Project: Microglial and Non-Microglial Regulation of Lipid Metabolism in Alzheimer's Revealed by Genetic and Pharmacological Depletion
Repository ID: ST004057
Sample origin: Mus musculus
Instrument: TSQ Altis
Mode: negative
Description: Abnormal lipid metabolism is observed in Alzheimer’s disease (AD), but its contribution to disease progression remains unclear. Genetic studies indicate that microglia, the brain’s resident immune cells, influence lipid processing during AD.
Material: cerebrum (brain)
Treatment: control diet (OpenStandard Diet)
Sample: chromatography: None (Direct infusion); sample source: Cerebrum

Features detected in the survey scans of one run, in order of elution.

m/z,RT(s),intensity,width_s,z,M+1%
814.7,2,1.6e4,4,-,-
859.3,2,1.1e4,5,-,-
851.8,2,1.1e4,8,-,-
937.2,3,1.1e4,7,-,-
732.7,3,1.0e4,6,-,-
656.4,3,7.4e3,6,-,-
522.1,3,5.9e3,7,-,-
531.0,3,5.4e3,3,-,-
848.3,4,2.1e4,5,-,-
645.5,4,2.1e4,7,-,-
929.4,4,2.0e4,4,-,-
865.2,4,1.5e4,6,-,-
669.2,4,1.3e4,4,-,-
526.8,4,1.2e4,9,-,-
907.7,4,1.2e4,7,-,-
701.0,5,1.7e4,4,-,-
630.2,5,1.4e4,7,-,-
632.1,5,1.4e4,14,-,-
941.4,5,1.3e4,5,-,-
984.4,5,1.2e4,11,-,-
945.6,5,1.2e4,4,-,-
810.4,5,1.2e4,9,-,-
917.5,5,1.1e4,6,-,-
549.1,5,1.1e4,9,-,-
813.8,5,1.1e4,3,-,-
962.8,5,1.1e4,5,-,-
635.2,5,8.2e3,6,-,-
901.9,5,7.8e3,5,-,-
634.2,5,6.5e3,8,-,-
636.5,5,6.2e3,11,-,-
889.2,6,2.1e4,10,-,-
681.3,6,1.6e4,6,-,-
646.2,6,1.6e4,8,-,-
812.3,6,1.6e4,12,-,-
802.6,6,1.4e4,7,-,-
676.2,6,1.4e4,17,-,-
569.2,6,1.1e4,8,-,-
596.1,6,1.0e4,3,-,-
953.5,6,8.6e3,9,-,-
927.5,6,8.5e3,5,-,-
516.1,6,7.6e3,7,-,-
619.8,6,5.6e3,6,-,-
857.7,7,2.5e4,6,-,-
702.9,7,1.9e4,5,-,-
786.0,7,1.8e4,7,-,-
859.6,7,1.8e4,4,-,-
880.9,7,1.7e4,4,-,-
849.3,7,1.7e4,8,-,-
562.8,7,1.6e4,4,-,-
864.3,7,1.5e4,4,-,-
909.6,7,1.4e4,9,-,-
986.9,7,1.4e4,7,-,-
631.7,7,1.3e4,6,-,-
924.5,7,1.2e4,7,-,-
998.5,7,1.2e4,10,-,-
754.7,7,1.1e4,12,-,-
564.5,7,1.1e4,4,-,-
862.0,7,1.1e4,8,-,-
996.3,7,1.0e4,7,-,-
502.9,7,8.7e3,7,-,-
813.3,8,2.0e4,17,-,-
743.1,8,1.6e4,6,-,-
608.1,8,1.3e4,12,-,-
563.2,8,1.3e4,12,-,-
600.8,8,1.3e4,9,-,-
941.0,8,1.2e4,8,-,-
624.0,8,1.2e4,9,-,-
897.4,8,1.1e4,5,-,-
723.0,8,1.1e4,7,-,-
663.6,8,8.4e3,7,-,-
508.7,8,7.5e3,7,-,-
551.9,8,3.9e3,6,-,-
710.4,9,2.2e4,12,1,60
757.2,9,2.2e4,7,-,-
992.8,9,2.1e4,15,-,-
605.2,9,1.7e4,7,-,-
764.1,9,1.5e4,11,-,-
752.2,9,1.4e4,7,-,-
640.9,9,1.2e4,8,-,-
729.9,9,1.1e4,12,-,-
661.0,9,9.4e3,6,-,-
617.0,9,7.4e3,6,-,-
508.0,9,6.3e3,12,-,-
621.1,10,2.0e4,5,-,-
774.2,10,1.9e4,17,1,70
915.4,10,1.9e4,10,-,-
784.6,10,1.8e4,4,-,-
997.7,10,1.8e4,6,-,-
762.9,10,1.7e4,10,-,-
959.8,10,1.6e4,6,-,-
783.2,10,1.5e4,7,-,-
961.7,10,1.5e4,4,-,-
903.9,10,1.4e4,10,-,-
591.8,10,1.4e4,5,-,-
930.1,10,1.3e4,9,-,-
517.0,10,1.2e4,7,-,-
641.5,10,9.2e3,9,-,-
804.5,11,2.5e4,9,1,71
853.2,11,1.9e4,11,-,-
990.1,11,1.7e4,7,-,-
